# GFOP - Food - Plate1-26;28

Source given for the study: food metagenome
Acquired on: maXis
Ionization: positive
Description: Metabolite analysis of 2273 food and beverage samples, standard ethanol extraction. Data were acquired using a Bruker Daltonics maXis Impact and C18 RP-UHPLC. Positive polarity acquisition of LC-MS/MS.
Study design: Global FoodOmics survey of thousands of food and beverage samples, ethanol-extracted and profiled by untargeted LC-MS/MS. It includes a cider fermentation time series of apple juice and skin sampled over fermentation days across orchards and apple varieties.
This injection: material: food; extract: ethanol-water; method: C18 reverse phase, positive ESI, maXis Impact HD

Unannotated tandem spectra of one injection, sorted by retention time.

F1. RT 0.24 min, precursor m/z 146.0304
#1 60.083; I=73
#2 84.046; I=52
#3 87.045; I=1000
#4 88.048; I=95

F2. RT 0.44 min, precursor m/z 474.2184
#1 86.098; I=572
#2 132.102; I=1000
#3 133.060; I=60
#4 133.105; I=112
#5 145.048; I=54
#6 261.029; I=59

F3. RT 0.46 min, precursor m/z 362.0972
#1 85.029; I=101
#2 127.038; I=287
#3 145.052; I=132
#4 158.997; I=70
#5 170.996; I=48
#6 185.041; I=203
#7 191.041; I=78
#8 200.046; I=135
#9 201.006; I=77
#10 203.052; I=1000
#11 219.018; I=149
#12 261.030; I=104
#13 279.038; I=85

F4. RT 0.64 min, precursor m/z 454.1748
#1 184.090; I=575
#2 185.092; I=171
#3 186.106; I=118
#4 241.110; I=143
#5 242.110; I=76
#6 246.096; I=106
#7 257.061; I=60
#8 272.069; I=52
#9 273.080; I=104
#10 274.089; I=799
#11 275.092; I=131
#12 318.077; I=165
#13 333.101; I=1000
#14 334.105; I=270
#15 335.100; I=61
#16 351.170; I=135
#17 410.183; I=457
#18 411.193; I=169

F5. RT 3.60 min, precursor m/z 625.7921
#1 287.055; I=163
#2 289.938; I=31
#3 393.968; I=41
#4 413.981; I=33
#5 475.988; I=44
#6 477.994; I=64
#7 535.763; I=167
#8 536.266; I=128
#9 540.005; I=101
#10 541.007; I=93
#11 558.020; I=56
#12 559.017; I=36
#13 616.790; I=309
#14 617.292; I=212
#15 617.788; I=51
#16 622.029; I=735
#17 623.031; I=1000
#18 624.033; I=215

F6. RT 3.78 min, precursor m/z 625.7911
#1 127.039; I=48
#2 145.050; I=32
#3 289.948; I=24
#4 475.996; I=44
#5 477.987; I=66
#6 535.762; I=144
#7 536.263; I=91
#8 536.763; I=48
#9 540.007; I=108
#10 541.011; I=104
#11 559.017; I=50
#12 592.385; I=49
#13 616.786; I=308
#14 617.290; I=257
#15 617.799; I=77
#16 622.028; I=509
#17 623.031; I=1000
#18 624.036; I=179

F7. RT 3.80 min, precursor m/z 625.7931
#1 393.970; I=36
#2 415.973; I=23
#3 455.989; I=52
#4 475.999; I=25
#5 477.990; I=40
#6 478.994; I=25
#7 535.760; I=60
#8 540.007; I=134
#9 541.009; I=115
#10 558.021; I=41
#11 559.022; I=34
#12 592.386; I=31
#13 616.789; I=129
#14 617.288; I=109
#15 617.790; I=46
#16 622.028; I=653
#17 623.031; I=1000
#18 624.036; I=184

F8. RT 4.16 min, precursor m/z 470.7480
#1 140.112; I=78
#2 141.118; I=52
#3 149.014; I=64
#4 162.129; I=189
#5 392.193; I=83
#6 414.333; I=56
#7 432.349; I=120
#8 452.740; I=145
#9 453.242; I=84
#10 453.730; I=51
#11 461.693; I=71
#12 461.745; I=637
#13 462.245; I=368
#14 462.743; I=92
#15 470.750; I=1000

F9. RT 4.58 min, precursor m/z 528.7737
#1 145.048; I=60
#2 255.211; I=70
#3 367.023; I=60
#4 416.350; I=136
#5 457.210; I=85
#6 457.707; I=67
#7 519.780; I=83
#8 520.764; I=53
#9 528.771; I=1000

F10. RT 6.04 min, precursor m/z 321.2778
#1 127.073; I=44
#2 139.073; I=55
#3 209.152; I=1000
#4 210.154; I=104
#5 321.276; I=114

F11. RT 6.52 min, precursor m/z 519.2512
#1 86.097; I=36
#2 104.107; I=151
#3 120.968; I=44
#4 125.000; I=48
#5 184.074; I=1000
#6 185.079; I=61
#7 195.004; I=53
#8 341.180; I=62
#9 359.256; I=56
#10 399.248; I=39
#11 461.203; I=72
#12 477.173; I=185
#13 478.172; I=44
#14 479.169; I=43
#15 479.217; I=374
#16 480.221; I=89
#17 495.181; I=78
#18 500.311; I=44

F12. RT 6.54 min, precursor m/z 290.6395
#1 104.108; I=451
#2 112.991; I=197
#3 125.000; I=233
#4 131.001; I=240
#5 136.931; I=309
#6 139.031; I=141
#7 149.012; I=134
#8 154.942; I=230
#9 162.947; I=161
#10 172.952; I=164
#11 180.957; I=248
#12 184.074; I=1000
#13 190.965; I=161
#14 198.967; I=409
#15 210.969; I=121
#16 216.978; I=401
#17 228.979; I=186
#18 240.101; I=121

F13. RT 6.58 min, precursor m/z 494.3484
#1 184.073; I=196
#2 236.153; I=96
#3 494.348; I=1000

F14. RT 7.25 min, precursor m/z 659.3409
#1 184.073; I=23
#2 313.275; I=23
#3 357.116; I=82
#4 543.293; I=151
#5 544.299; I=68
#6 659.343; I=1000

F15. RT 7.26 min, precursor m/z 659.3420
#1 173.080; I=31
#2 184.075; I=28
#3 189.164; I=19
#4 357.116; I=84
#5 359.259; I=22
#6 543.290; I=219
#7 544.299; I=76
#8 545.307; I=19
#9 659.341; I=1000

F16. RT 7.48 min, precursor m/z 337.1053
#1 69.070; I=52
#2 227.083; I=1000
#3 228.087; I=97
#4 283.147; I=693
#5 284.148; I=91
#6 337.105; I=165

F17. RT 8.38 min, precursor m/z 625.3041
#1 331.959; I=12
#2 393.970; I=24
#3 413.975; I=17
#4 415.971; I=23
#5 455.987; I=27
#6 475.994; I=32
#7 477.990; I=41
#8 479.243; I=30
#9 540.006; I=139
#10 541.009; I=25
#11 552.276; I=104
#12 553.280; I=47
#13 558.017; I=41
#14 565.279; I=56
#15 566.287; I=38
#16 622.031; I=1000
#17 623.031; I=232
#18 625.302; I=430

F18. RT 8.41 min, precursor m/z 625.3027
#1 331.954; I=15
#2 393.973; I=24
#3 413.977; I=20
#4 415.970; I=20
#5 455.985; I=26
#6 475.991; I=25
#7 477.991; I=44
#8 479.241; I=15
#9 540.007; I=121
#10 541.011; I=14
#11 552.273; I=87
#12 553.278; I=33
#13 558.018; I=42
#14 565.281; I=64
#15 566.285; I=26
#16 622.029; I=1000
#17 623.031; I=225
#18 625.302; I=245

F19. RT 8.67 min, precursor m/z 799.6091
#1 125.003; I=33
#2 146.981; I=103
#3 184.074; I=1000
#4 185.077; I=74
#5 186.078; I=20
#6 605.550; I=47
#7 606.563; I=17
#8 627.533; I=59
#9 628.537; I=24
#10 659.605; I=23
#11 725.511; I=17
#12 751.526; I=69
#13 752.530; I=33
#14 753.534; I=17
#15 784.581; I=25
#16 788.623; I=75
#17 789.619; I=44
#18 790.632; I=30

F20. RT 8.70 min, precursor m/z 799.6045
#1 86.097; I=24
#2 125.001; I=20
#3 146.981; I=129
#4 184.033; I=22
#5 184.073; I=1000
#6 185.077; I=98
#7 283.253; I=26
#8 504.349; I=23
#9 506.359; I=25
#10 605.547; I=57
#11 606.551; I=25
#12 627.533; I=91
#13 628.533; I=22
#14 751.523; I=95
#15 788.615; I=123
#16 789.620; I=68
#17 790.624; I=33
#18 797.611; I=22

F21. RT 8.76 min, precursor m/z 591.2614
#1 184.075; I=24
#2 460.226; I=17
#3 472.224; I=15
#4 473.235; I=20
#5 485.233; I=62
#6 486.246; I=16
#7 487.251; I=46
#8 488.238; I=13
#9 513.227; I=13
#10 529.227; I=112
#11 530.230; I=87
#12 531.239; I=94
#13 532.245; I=63
#14 533.253; I=120
#15 534.261; I=37
#16 589.133; I=17
#17 589.246; I=1000
#18 591.261; I=941

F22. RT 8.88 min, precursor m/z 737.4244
#1 184.075; I=163
#2 185.076; I=34
#3 305.210; I=37
#4 437.368; I=38
#5 439.378; I=50
#6 489.248; I=322
#7 490.253; I=81
#8 599.504; I=42
#9 735.494; I=32
#10 735.528; I=56
#11 737.423; I=1000

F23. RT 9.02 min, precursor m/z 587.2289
#1 455.226; I=27
#2 456.234; I=28
#3 482.207; I=37
#4 483.224; I=82
#5 484.225; I=49
#6 485.229; I=48
#7 486.245; I=29
#8 511.215; I=109
#9 512.218; I=38
#10 513.232; I=68
#11 527.207; I=62
#12 528.211; I=36
#13 529.222; I=57
#14 530.224; I=35
#15 543.242; I=136
#16 544.242; I=44
#17 545.256; I=86
#18 587.229; I=1000

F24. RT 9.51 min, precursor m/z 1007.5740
#1 184.075; I=12
#2 197.134; I=7
#3 201.167; I=9
#4 285.219; I=10
#5 359.260; I=16
#6 360.263; I=23
#7 361.266; I=7
#8 705.347; I=98
#9 706.357; I=29
#10 707.354; I=9
#11 751.526; I=6
#12 788.616; I=13
#13 789.626; I=8
#14 810.595; I=16
#15 811.608; I=10
#16 845.519; I=8
#17 846.518; I=11
#18 1007.572; I=1000

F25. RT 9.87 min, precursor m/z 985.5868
#1 184.071; I=16
#2 267.211; I=7
#3 285.218; I=9
#4 286.222; I=12
#5 337.275; I=30
#6 338.281; I=30
#7 360.253; I=7
#8 661.531; I=13
#9 683.363; I=42
#10 684.367; I=17
#11 685.359; I=9
#12 705.349; I=12
#13 706.365; I=8
#14 810.594; I=23
#15 985.588; I=1000

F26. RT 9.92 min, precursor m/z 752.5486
#1 117.088; I=18
#2 148.995; I=30
#3 157.107; I=19
#4 184.072; I=465
#5 185.077; I=43
#6 313.276; I=19
#7 389.253; I=22
#8 577.523; I=33
#9 579.537; I=72
#10 580.541; I=18
#11 621.416; I=30
#12 750.523; I=20
#13 752.546; I=1000

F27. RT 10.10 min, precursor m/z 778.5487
#1 86.097; I=11
#2 125.001; I=14
#3 175.135; I=13
#4 184.074; I=1000
#5 185.077; I=56
#6 186.076; I=19
#7 201.164; I=11
#8 267.211; I=19
#9 285.220; I=20
#10 313.274; I=172
#11 314.281; I=29
#12 359.255; I=15
#13 389.248; I=12
#14 505.343; I=12
#15 615.495; I=12
#16 633.581; I=14
#17 634.588; I=25
#18 778.559; I=400

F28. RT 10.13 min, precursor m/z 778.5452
#1 125.000; I=14
#2 131.086; I=15
#3 175.148; I=13
#4 184.074; I=1000
#5 185.077; I=58
#6 187.149; I=15
#7 201.164; I=36
#8 239.238; I=27
#9 257.247; I=15
#10 267.210; I=43
#11 285.221; I=72
#12 313.274; I=549
#13 314.278; I=101
#14 359.259; I=41
#15 475.331; I=19
#16 615.500; I=36
#17 616.506; I=12
#18 778.552; I=166

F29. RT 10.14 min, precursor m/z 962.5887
#1 313.275; I=26
#2 314.277; I=15
#3 659.364; I=115
#4 660.366; I=29
#5 705.347; I=17
#6 706.358; I=15
#7 962.592; I=1000

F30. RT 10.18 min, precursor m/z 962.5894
#1 313.275; I=30
#2 314.279; I=13
#3 347.098; I=13
#4 659.365; I=98
#5 660.365; I=27
#6 705.348; I=37
#7 706.347; I=17
#8 799.538; I=13
#9 800.538; I=10
#10 962.591; I=1000
